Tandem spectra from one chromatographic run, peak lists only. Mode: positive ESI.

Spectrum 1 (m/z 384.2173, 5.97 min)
33-100% at m/z 245.0703, 263.0783, 97.1014, 270.1383, 364.1884, 374.7028, 303.1161, 356.1916, 227.0601, 191.1362, 251.1019, 305.1606, 247.0990, 384.2174, 312.1804.
8-33% at m/z 289.1261, 261.0738, 293.1423.

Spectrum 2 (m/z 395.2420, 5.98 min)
33-100% at m/z 395.2382.
8-33% at m/z 393.2582, 337.1741, 393.2268, 303.1574, 358.1771, 344.1760, 118.0926, 251.0595.
0-8% at m/z 193.1167, 257.1340, 353.6701, 371.1711, 386.6815, 335.8124, 99.0810, 223.0973, 317.1465.

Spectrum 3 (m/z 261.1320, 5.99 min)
33-100% at m/z 261.1298.
8-33% at m/z 223.9286, 180.0123, 227.1347.
0-8% at m/z 258.7402, 189.1119, 244.1791.

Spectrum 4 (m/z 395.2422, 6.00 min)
33-100% at m/z 395.2404.
8-33% at m/z 393.2554, 247.0854, 229.0710, 303.1561, 287.1134, 99.0497, 355.1455, 313.8338, 388.2277, 191.0896, 319.6799, 385.1307, 259.0879, 363.0626, 323.1460, 387.2689, 257.0692.

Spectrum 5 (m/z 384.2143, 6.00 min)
33-100% at m/z 263.0848, 229.0759, 245.0726, 311.8617, 317.1114, 361.2111, 233.0746, 197.0709, 367.1938, 295.0750, 301.1595, 325.0946, 105.0651, 263.1140, 384.2108, 224.1334, 375.7129, 283.9098.

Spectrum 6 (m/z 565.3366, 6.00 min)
33-100% at m/z 565.3337, 563.3509, 563.3083.
8-33% at m/z 391.2287, 562.3563, 335.1977, 331.2191, 398.1928, 122.0318, 499.7033, 239.0935, 141.0498, 310.1576, 296.0993, 407.2309, 244.1172, 527.7958, 347.1720.

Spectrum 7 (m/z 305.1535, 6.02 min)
33-100% at m/z 305.1550.
8-33% at m/z 245.0696, 263.0845, 247.0830, 132.0669, 229.1143, 226.0919, 227.0675, 248.0888, 221.1042, 111.0820, 181.0361, 208.9386, 260.9001, 99.0817, 191.1815, 167.0394, 235.0901.

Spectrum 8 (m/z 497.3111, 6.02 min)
33-100% at m/z 497.3082.
0-8% at m/z 173.1163, 495.2710, 246.0722, 127.0742, 229.1423, 332.1729, 351.3795, 378.1891, 154.1106, 360.1356, 201.1627, 302.8686, 275.0828, 233.1035, 429.6603, 210.0498, 316.1393.

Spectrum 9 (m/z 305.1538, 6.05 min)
33-100% at m/z 225.0865, 276.9144, 283.0580, 218.1507, 283.1615, 291.1117, 217.1617, 163.9775, 267.9194, 101.0616, 235.0649, 204.8758, 259.0771, 170.0957, 199.0600, 286.8878, 288.8887, 148.1160.

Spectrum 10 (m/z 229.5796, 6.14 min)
33-100% at m/z 209.0638, 105.0312, 218.0691, 215.0237, 179.0060, 197.0132.
8-33% at m/z 201.1249, 185.0895, 160.9890, 199.0172, 99.0810, 227.9703, 217.0709, 212.9153, 149.0620, 131.0013, 105.0571.
0-8% at m/z 219.8507.

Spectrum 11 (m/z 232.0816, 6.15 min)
33-100% at m/z 105.0334, 215.0213, 209.0664.
8-33% at m/z 197.0106, 218.0746, 163.0755, 160.9918, 200.0576, 179.0016.
0-8% at m/z 106.0361, 217.0212, 210.1319, 216.0182, 209.1369, 203.7632, 222.0757, 112.9895.

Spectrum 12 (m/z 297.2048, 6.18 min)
33-100% at m/z 297.2047.
8-33% at m/z 277.2146.
0-8% at m/z 278.2201, 105.0699, 95.0532, 147.1158, 263.0826, 273.1487, 233.0744, 163.1084, 124.0616, 295.2314, 239.0723, 95.0840, 100.0810, 202.0618, 93.0719, 121.1005.

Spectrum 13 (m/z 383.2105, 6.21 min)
33-100% at m/z 247.0812, 383.2107, 97.1009, 263.0785, 293.2039, 334.1702, 273.0656, 375.7113, 261.0969, 239.0574, 229.0643, 224.2151, 240.1192, 315.1940, 277.0543, 174.9928, 299.1474, 213.0467.

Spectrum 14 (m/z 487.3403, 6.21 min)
33-100% at m/z 487.3351.
8-33% at m/z 485.3281, 485.2834, 469.3324, 439.2020, 123.1189, 255.0888, 395.7371.
0-8% at m/z 377.1977, 438.1994, 266.8569, 437.2506, 467.2858, 235.0865, 167.1071, 325.1575, 478.2488, 232.9265.

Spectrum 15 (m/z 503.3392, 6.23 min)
33-100% at m/z 503.3351, 501.3183, 501.2836.
8-33% at m/z 199.1246, 453.2210, 424.2651, 281.1042, 501.7495, 291.1535, 245.0744, 270.1329, 201.0356, 387.1893, 283.0953, 299.9004, 317.1718, 446.2615, 501.4337.

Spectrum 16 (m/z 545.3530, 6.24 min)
33-100% at m/z 545.3488, 543.3250.
8-33% at m/z 543.1570, 188.0998, 345.2090, 487.2910, 333.2066, 533.2004, 185.0849, 385.1774, 85.1037, 329.2082, 403.2412, 524.7418, 528.3840, 370.2321, 527.3013, 337.1761.

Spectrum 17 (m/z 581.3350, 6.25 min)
33-100% at m/z 301.1386, 581.3276, 578.3389, 505.3033.
8-33% at m/z 579.3287, 579.3765, 579.4160, 535.3297, 389.8642, 317.2117, 471.2524, 578.2913, 279.2336, 517.8075, 296.0145, 490.1996, 99.0830, 167.1091.

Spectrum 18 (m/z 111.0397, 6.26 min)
33-100% at m/z 87.0033, 108.5367.

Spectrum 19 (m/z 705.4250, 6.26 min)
33-100% at m/z 705.4244.
8-33% at m/z 703.4371, 703.3887, 425.1982, 299.1501, 702.9125, 702.9457, 497.3556, 397.2455.
0-8% at m/z 379.1480, 447.3125, 307.1682, 363.2621, 702.4269, 452.2285, 331.1854, 503.3023, 179.1395.

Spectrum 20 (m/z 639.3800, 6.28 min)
33-100% at m/z 639.3890.
8-33% at m/z 637.3705, 636.3829.
0-8% at m/z 165.0886, 636.8958, 133.0817, 393.1901, 623.3965, 481.2902, 576.3624, 211.0812, 117.1062, 255.1794, 310.2432, 508.7705, 359.1936, 636.2841, 161.0932.

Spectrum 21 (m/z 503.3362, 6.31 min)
33-100% at m/z 503.3361.
8-33% at m/z 501.3211, 227.1300.
0-8% at m/z 234.0645, 253.7379, 280.1122, 95.0475, 226.1102, 259.1353, 400.1992, 243.1308, 423.2103, 417.3105, 301.1296, 501.8063, 246.1213, 251.0912, 422.9890.

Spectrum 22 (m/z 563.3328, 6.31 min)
33-100% at m/z 561.3990, 561.3449.
8-33% at m/z 560.3971, 232.1174, 289.1413, 314.6629, 277.2128, 159.0423, 546.2692, 507.8304, 529.3121.
0-8% at m/z 359.2474, 372.8384, 561.5499, 560.2432, 281.1969, 345.2503, 289.0502.

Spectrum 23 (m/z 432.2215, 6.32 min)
33-100% at m/z 432.2172.
8-33% at m/z 304.1018, 430.3254, 245.0723, 263.0806, 227.0569, 223.0706, 232.0744, 403.2046, 232.0984, 419.2565, 349.1785, 394.8086, 407.0963, 287.0727, 342.2136, 380.8327, 170.9960.

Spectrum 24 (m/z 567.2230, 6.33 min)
33-100% at m/z 567.2244.
8-33% at m/z 565.3392, 564.3565, 347.1115.
0-8% at m/z 333.1637, 565.2863, 511.3326, 343.2438, 275.2046, 459.8259, 217.0725, 119.0804, 409.1943, 311.1461, 428.0933, 243.0942, 311.0595, 107.0906.

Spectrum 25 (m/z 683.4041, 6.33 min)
33-100% at m/z 683.3986, 637.3557.
8-33% at m/z 681.4226, 638.3541, 449.2473, 681.3380, 665.4177, 451.2722, 639.3549.
0-8% at m/z 221.1163, 680.3878, 211.0991, 374.2224, 432.7372, 327.1691, 233.1376, 313.1442, 363.1464.

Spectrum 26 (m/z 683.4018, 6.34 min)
33-100% at m/z 683.3991, 637.3556.
8-33% at m/z 681.4277, 638.3604, 681.3834, 493.2843.
0-8% at m/z 309.1408, 680.4183, 680.4370, 449.2513, 624.0867, 277.2242, 317.1773, 240.1351, 471.2395, 470.8044, 523.7816, 99.0423.

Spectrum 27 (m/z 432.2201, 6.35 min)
33-100% at m/z 432.2201, 429.3185, 245.0666, 430.3205.
8-33% at m/z 304.0963, 371.1906, 263.0827, 423.1625, 368.1855, 281.0899, 239.1679, 381.1356, 180.0709, 369.3866, 403.2456, 95.0867, 274.1078, 412.7318.

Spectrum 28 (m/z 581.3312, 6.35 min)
33-100% at m/z 581.3386, 578.3350, 579.3485.
8-33% at m/z 514.7255, 406.2378, 474.2657, 494.2548, 461.2590, 107.0887, 508.8242, 99.0364, 291.2281, 163.0801, 199.1542, 211.1004, 227.0627, 544.7615, 374.1728.

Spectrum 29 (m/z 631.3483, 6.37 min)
33-100% at m/z 631.3434.
8-33% at m/z 629.4038, 203.1046.
0-8% at m/z 317.2114, 249.1118, 247.0852, 317.1710, 614.3956, 147.1186, 334.6580, 351.1825, 367.2278, 194.1228, 438.7387, 190.0732, 291.1748, 255.1351, 341.1358.

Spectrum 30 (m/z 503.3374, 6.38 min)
33-100% at m/z 503.3351.
8-33% at m/z 501.3216, 133.1035, 265.1407, 329.2072, 259.1139, 323.1834, 176.0895, 368.2119.
0-8% at m/z 127.0626, 425.1843, 495.7532, 347.2273, 399.0196, 229.9209, 301.0930, 361.1997, 340.1588.

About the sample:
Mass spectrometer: maXis
Run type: blank
Method: C18 reverse phase, ESI positive, maXis
Project: Shiseido skin samples
Keywords: skin, beauty products
